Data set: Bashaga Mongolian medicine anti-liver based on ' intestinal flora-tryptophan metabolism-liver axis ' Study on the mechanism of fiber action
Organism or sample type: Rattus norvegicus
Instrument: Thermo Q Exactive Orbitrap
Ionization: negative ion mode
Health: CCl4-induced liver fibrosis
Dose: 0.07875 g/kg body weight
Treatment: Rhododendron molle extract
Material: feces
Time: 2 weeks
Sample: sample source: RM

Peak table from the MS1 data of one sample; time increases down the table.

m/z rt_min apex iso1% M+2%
157.8620 2.27 1.3e5 - -
203.8553 2.27 1.1e5 - -
270.9108 2.27 7.6e4 - -
180.8303 2.27 6.7e4 - -
253.8428 2.27 6.4e4 - -
276.0036 2.27 6.2e4 - -
189.8654 2.27 5.8e4 - -
149.9121 2.27 5.6e4 - -
272.9078 2.27 5.3e4 - -
116.0341 2.27 4.8e4 - -
217.8604 2.27 4.4e4 - -
173.8624 2.27 4.0e4 - -
297.9299 2.27 3.9e4 - -
231.0231 2.27 3.4e4 - -
225.8720 2.27 3.3e4 - -
217.0825 2.27 2.9e4 - -
262.9608 2.27 2.9e4 - -
198.8846 2.27 2.9e4 - -
235.9417 2.27 2.9e4 - -
292.9942 2.27 2.8e4 - -
195.0327 2.27 2.8e4 - -
242.9434 2.27 2.8e4 - -
122.8930 2.31 4.2e5 - -
278.9922 2.31 5.3e4 - -
260.9941 2.31 4.8e4 - -
208.0280 2.31 4.1e4 - -
215.9962 2.31 4.1e4 - -
549.1669 2.31 3.6e4 - -
322.1144 2.31 3.6e4 - -
503.1623 2.31 3.5e4 - -
378.9293 2.31 2.9e4 - -
280.9405 2.31 2.7e4 - -
262.0020 2.35 1.7e5 - -
182.0451 2.35 3.4e4 - -
315.9216 2.35 3.2e4 - -
355.9753 2.38 4.5e4 - -
177.4832 2.38 4.1e4 - -
238.0024 2.38 3.6e4 - -
335.1463 2.42 5.4e4 - -
178.0171 2.42 4.8e4 - -
200.9969 2.42 4.4e4 - -
188.0015 2.46 4.9e5 - -
145.0132 2.46 4.9e5 - -
202.0286 2.46 3.5e5 - -
187.1081 2.46 2.0e5 - -
163.0603 2.46 1.6e5 - -
184.0720 2.46 1.5e5 - -
218.1029 2.46 1.4e5 - -
306.1130 2.46 1.2e5 - -
140.0818 2.46 1.0e5 - -
150.0411 2.46 8.7e4 - -
204.0872 2.46 8.6e4 - -
225.0911 2.46 8.4e4 - -
101.0231 2.46 7.8e4 - -
198.0878 2.46 7.8e4 - -
327.0963 2.46 7.6e4 - -
497.1993 2.46 7.4e4 - -
233.9721 2.46 7.2e4 - -
254.0706 2.46 7.2e4 - -
312.0549 2.46 7.1e4 - -
244.9390 2.46 6.4e4 - -
217.1189 2.46 6.1e4 - -
215.1145 2.46 5.6e4 - -
519.1568 2.46 5.6e4 - -
209.0121 2.46 5.6e4 - -
228.0987 2.46 5.5e4 - -
683.2623 2.46 5.3e4 - -
433.1944 2.46 4.9e4 - -
200.9489 2.46 4.5e4 - -
228.9665 2.46 4.0e4 - -
294.1197 2.46 4.0e4 - -
166.9952 2.46 3.7e4 - -
163.0061 2.46 3.7e4 - -
266.0705 2.46 3.7e4 - -
283.9981 2.46 3.5e4 - -
536.1465 2.46 3.5e4 - -
223.0819 2.46 3.0e4 - -
289.9368 2.46 2.8e4 - -
318.1306 2.46 2.7e4 - -
243.0621 2.49 4.5e5 11 -
245.0777 2.49 1.2e5 - -
187.0717 2.49 1.0e5 - -
473.1512 2.49 8.1e4 - -
262.1296 2.49 8.0e4 - -
305.1354 2.49 6.8e4 - -
153.0296 2.49 6.6e4 - -
172.0970 2.49 5.5e4 - -
116.9231 2.49 4.2e4 - -
341.1090 2.49 3.4e4 - -
311.0987 2.49 3.2e4 - -
665.2135 2.49 3.0e4 - -
162.9128 2.49 2.8e4 - -
635.2037 2.53 1.0e5 - -
261.1455 2.53 5.6e4 - -
163.9404 2.53 5.4e4 - -
163.9127 2.53 5.0e4 - -
681.2087 2.53 4.9e4 - -
213.8878 2.53 4.4e4 - -
161.8932 2.53 4.1e4 - -
698.1989 2.53 4.0e4 - -
188.9486 2.53 3.7e4 - -
172.9397 2.53 2.8e4 - -
280.1037 2.56 9.7e4 - -
205.0283 2.56 7.3e4 - -
174.0399 2.60 1.4e5 - -
275.1250 2.60 1.2e5 - -
148.0427 2.60 1.0e5 - -
293.9742 2.60 9.5e4 - -
281.1255 2.60 5.0e4 - -
247.1296 2.60 4.0e4 - -
205.9353 2.60 3.2e4 - -
176.0345 2.60 2.8e4 - -
122.0235 2.63 2.6e5 - -
161.9127 2.63 2.4e5 - -
259.8775 2.63 2.0e5 - -
252.9162 2.63 1.4e5 - -
225.8969 2.63 8.0e4 - -
221.9498 2.63 7.0e4 - -
143.0451 2.63 6.8e4 - -
262.8582 2.63 6.8e4 - -
269.9064 2.63 5.8e4 - -
175.0715 2.63 5.1e4 - -
116.9316 2.63 4.6e4 - -
303.9359 2.63 4.5e4 - -
173.8704 2.63 4.4e4 - -
274.1199 2.63 3.2e4 - -
207.9306 2.67 5.9e5 - -
261.8510 2.67 2.1e5 - -
137.0345 2.67 1.9e5 - -
272.0889 2.67 1.5e5 - -
352.8537 2.67 1.1e5 - -
309.8563 2.67 6.1e4 - -
233.9304 2.67 4.7e4 - -
365.8838 2.67 4.5e4 - -
369.8436 2.67 2.9e4 - -
144.9224 2.71 3.1e5 - -
116.9199 2.71 1.7e5 - -
764.2577 2.71 7.4e4 - -
117.9179 2.71 4.9e4 - -
162.8925 2.71 4.9e4 - -
159.8929 2.71 3.2e4 - -
257.9711 2.74 3.1e5 - -
797.2562 2.74 2.1e5 34 -
417.7432 2.74 2.0e5 - -
747.2677 2.74 1.6e5 37 -
542.1840 2.74 1.3e5 - -
132.9223 2.74 1.2e5 - -
843.2616 2.74 9.3e4 - -
229.1190 2.74 8.1e4 - -
701.2617 2.74 5.4e4 - -
198.0402 2.78 5.7e5 - -
307.0970 2.78 5.0e5 13 -
164.0569 2.78 4.8e5 - -
291.0182 2.78 4.7e5 - -
250.9514 2.78 4.5e5 - -
333.1306 2.78 4.3e5 - -
236.0232 2.78 3.8e5 - -
202.1191 2.78 3.7e5 - -
883.2963 2.78 3.7e5 - -
320.0446 2.78 3.6e5 - -
274.0934 2.78 3.2e5 - -
154.0500 2.78 3.2e5 - -
224.0924 2.78 3.1e5 - -
232.0823 2.78 3.0e5 - -
320.0988 2.78 3.0e5 - -
232.0282 2.78 2.8e5 - -
495.1839 2.78 2.5e5 - -
277.0388 2.78 2.4e5 - -
216.0985 2.78 2.4e5 - -
313.1408 2.78 2.3e5 - -
147.0289 2.78 2.3e5 - -
359.0656 2.78 2.2e5 - -
349.1617 2.78 2.2e5 - -
326.0915 2.78 2.1e5 - -
619.1724 2.78 2.1e5 - -
179.0012 2.78 2.1e5 - -
289.1407 2.78 2.0e5 - -
301.1042 2.78 1.9e5 - -
200.0559 2.78 1.9e5 - -
243.0621 2.78 1.9e5 - -
253.0387 2.78 1.8e5 - -
506.1991 2.78 1.8e5 - -
171.9097 2.78 1.6e5 - -
217.0172 2.78 1.5e5 - -
225.0435 2.78 1.5e5 - -
170.0450 2.78 1.5e5 - -
207.0327 2.78 1.5e5 - -
302.1358 2.78 1.4e5 - -
335.0918 2.78 1.4e5 - -
324.1300 2.78 1.4e5 - -
198.0878 2.78 1.4e5 - -
129.0182 2.78 1.3e5 - -
237.0071 2.78 1.3e5 - -
266.0784 2.78 1.3e5 - -
152.0341 2.78 1.2e5 - -
234.0981 2.78 1.2e5 - -
195.0326 2.78 1.2e5 - -
260.0776 2.78 1.2e5 - -
209.0121 2.78 1.2e5 - -
270.1098 2.78 1.2e5 - -
294.0292 2.78 1.2e5 - -
677.1777 2.78 1.1e5 - -
173.0923 2.78 1.1e5 - -
216.0510 2.78 1.1e5 - -
288.1203 2.78 1.1e5 - -
308.0447 2.78 1.1e5 - -
258.1095 2.78 1.1e5 - -
399.1151 2.78 1.1e5 - -
325.9969 2.78 1.1e5 - -
238.0717 2.78 1.0e5 - -
227.0229 2.78 1.0e5 - -
337.0709 2.78 1.0e5 - -
239.0230 2.78 9.9e4 - -
246.1094 2.78 9.8e4 - -
262.0932 2.78 9.7e4 - -
201.0511 2.78 9.7e4 - -
333.0290 2.78 9.5e4 - -
307.0605 2.78 9.4e4 - -
189.0398 2.78 9.0e4 - -
287.1251 2.78 8.7e4 - -
273.1458 2.78 8.6e4 - -
360.1414 2.78 8.4e4 - -
298.1044 2.78 8.3e4 - -
358.1620 2.78 8.1e4 - -
296.0810 2.78 8.0e4 - -
305.0812 2.78 8.0e4 - -
240.0876 2.78 7.9e4 - -
300.1204 2.78 7.7e4 - -
347.1461 2.78 7.5e4 - -
190.0716 2.78 7.4e4 - -
266.0342 2.78 7.4e4 - -
294.1198 2.78 7.4e4 - -
212.0560 2.78 7.3e4 - -
243.1348 2.78 7.2e4 - -
280.0497 2.78 7.0e4 - -
271.1301 2.78 6.8e4 - -
314.1359 2.78 6.7e4 - -
244.0282 2.78 6.6e4 - -
365.0662 2.78 6.6e4 - -
259.0937 2.78 6.5e4 - -
519.1561 2.78 6.5e4 - -
281.1143 2.78 6.2e4 - -
232.1188 2.78 6.0e4 - -
246.1345 2.78 6.0e4 - -
331.1514 2.78 5.8e4 - -
227.1034 2.78 5.8e4 - -
241.1193 2.78 5.6e4 - -
163.0603 2.78 5.4e4 - -
418.4104 2.78 5.3e4 - -
267.1352 2.78 5.3e4 - -
302.0884 2.78 5.2e4 - -
197.0561 2.78 4.9e4 - -
226.1193 2.78 4.7e4 - -
343.1514 2.78 4.7e4 - -
226.0830 2.78 4.5e4 - -
309.1460 2.78 4.5e4 - -
295.1302 2.78 4.3e4 - -
254.0706 2.81 5.7e5 - -
261.0439 2.81 5.2e5 - -
142.0499 2.81 3.8e5 - -
321.0286 2.81 3.5e5 - -
266.0896 2.81 3.4e5 - -
180.0659 2.81 3.4e5 - -
245.1142 2.81 3.3e5 - -
307.0495 2.81 3.2e5 - -
234.0075 2.81 3.1e5 - -
248.0233 2.81 3.0e5 - -
259.1299 2.81 3.0e5 - -
230.0667 2.81 2.8e5 - -
287.9818 2.81 2.7e5 - -
204.9807 2.81 2.5e5 - -
355.0993 2.81 2.2e5 - -
281.0338 2.81 2.2e5 - -
204.0872 2.81 2.1e5 - -
340.1512 2.81 2.1e5 - -
223.0279 2.81 2.1e5 - -
279.0181 2.81 2.0e5 - -
194.0816 2.81 1.9e5 - -
250.0390 2.81 1.9e5 - -
278.0341 2.81 1.9e5 - -
363.1125 2.81 1.8e5 - -
221.0122 2.81 1.6e5 - -
267.0547 2.81 1.6e5 - -
273.0730 2.81 1.6e5 - -
272.0778 2.81 1.6e5 - -
228.0986 2.81 1.4e5 - -
321.0762 2.81 1.3e5 - -
284.1253 2.81 1.3e5 - -
239.0595 2.81 1.3e5 - -
203.0556 2.81 1.3e5 - -
218.0666 2.81 1.3e5 - -
265.0388 2.81 1.2e5 - -
216.0874 2.81 1.2e5 - -
249.0979 2.81 1.2e5 - -
319.0969 2.81 1.2e5 - -
243.0985 2.81 1.2e5 - -
247.0822 2.81 1.1e5 - -
515.1257 2.81 1.1e5 - -
193.0170 2.81 1.1e5 - -
415.1723 2.81 1.1e5 - -
235.0281 2.81 1.0e5 - -
244.0825 2.81 1.0e5 - -
290.0342 2.81 1.0e5 - -
276.0548 2.81 1.0e5 - -
240.0988 2.81 1.0e5 - -
275.0783 2.81 1.0e5 - -
209.0485 2.81 9.9e4 - -
257.0779 2.81 9.2e4 - -
273.1094 2.81 9.2e4 - -
175.0063 2.81 9.0e4 - -
233.0665 2.81 8.9e4 - -
283.1299 2.81 8.8e4 - -
248.1138 2.81 8.8e4 - -
235.0821 2.81 8.2e4 - -
205.0713 2.81 8.2e4 - -
199.0718 2.81 8.2e4 - -
215.1033 2.81 8.2e4 - -
293.0340 2.81 8.1e4 - -
247.0393 2.81 7.7e4 - -
130.0499 2.81 7.6e4 - -
242.1144 2.81 7.2e4 - -
215.0557 2.81 7.0e4 - -
309.0652 2.81 6.8e4 - -
263.0232 2.81 6.6e4 - -
208.0611 2.81 6.5e4 - -
307.0132 2.81 6.0e4 - -
231.0508 2.81 5.9e4 - -
272.1253 2.81 5.7e4 - -
301.1406 2.81 5.4e4 - -
177.0760 2.81 5.2e4 - -
317.1354 2.81 5.1e4 - -
298.1408 2.81 5.0e4 - -
304.0498 2.81 4.6e4 - -
264.9684 2.85 3.6e5 - -
379.1070 2.85 3.5e5 - -
108.0442 2.85 3.4e5 - -
276.0178 2.85 2.5e5 - -
686.3241 2.85 2.3e5 - -
180.0519 2.85 2.2e5 - -
281.9711 2.85 2.2e5 - -
120.0443 2.85 1.6e5 - -
295.0494 2.85 1.3e5 - -
280.9621 2.85 1.2e5 - -
136.0393 2.85 9.3e4 - -
283.0497 2.85 8.6e4 - -
205.0170 2.85 7.9e4 - -
179.0203 2.85 7.4e4 - -
196.0609 2.85 6.4e4 - -
260.0235 2.85 6.0e4 - -
336.0761 2.85 5.4e4 - -
289.1044 2.85 5.4e4 - -
297.1457 2.85 5.1e4 - -
334.0605 2.85 4.7e4 - -
127.0138 2.85 4.2e4 - -
291.0546 2.88 4.8e5 - -
186.0764 2.88 3.9e5 - -
262.0392 2.88 3.3e5 - -
214.0175 2.88 3.2e5 - -
226.0354 2.88 3.1e5 - -
303.1198 2.88 3.1e5 - -
220.0281 2.88 2.7e5 - -
264.0551 2.88 1.7e5 - -
339.0677 2.88 1.7e5 - -
214.0717 2.88 1.6e5 - -
417.0975 2.88 1.6e5 - -
535.1783 2.88 1.5e5 - -
174.0764 2.88 1.5e5 - -
191.0918 2.88 1.5e5 - -
298.0603 2.88 1.4e5 - -
285.1093 2.88 1.0e5 - -
321.1556 2.88 1.0e5 - -
239.0361 2.88 1.0e5 - -
255.1351 2.88 1.0e5 - -
234.0439 2.88 9.8e4 - -
221.0487 2.88 9.0e4 - -
257.1144 2.88 8.9e4 - -
289.0864 2.88 8.3e4 - -
276.1092 2.88 8.0e4 - -
353.1719 2.88 6.7e4 - -
286.0932 2.88 6.2e4 - -
335.0446 2.88 6.1e4 - -
326.1359 2.88 5.8e4 - -
251.1036 2.88 5.8e4 - -
245.0666 2.88 5.2e4 - -
242.0126 2.88 4.7e4 - -
279.1350 2.88 4.5e4 - -
185.0449 2.88 3.7e4 - -
184.0608 2.92 5.7e5 - -
233.0123 2.92 3.1e5 - -
287.0886 2.92 2.1e5 - -
288.0549 2.92 1.5e5 - -
235.1184 2.92 1.3e5 - -
138.0186 2.92 9.7e4 - -
286.0028 2.92 9.6e4 - -
211.0719 2.92 9.6e4 - -
401.1023 2.92 8.7e4 - -
215.1397 2.92 7.1e4 - -
256.0827 2.92 6.2e4 - -
421.0812 2.92 6.0e4 - -
125.0345 2.92 5.6e4 - -
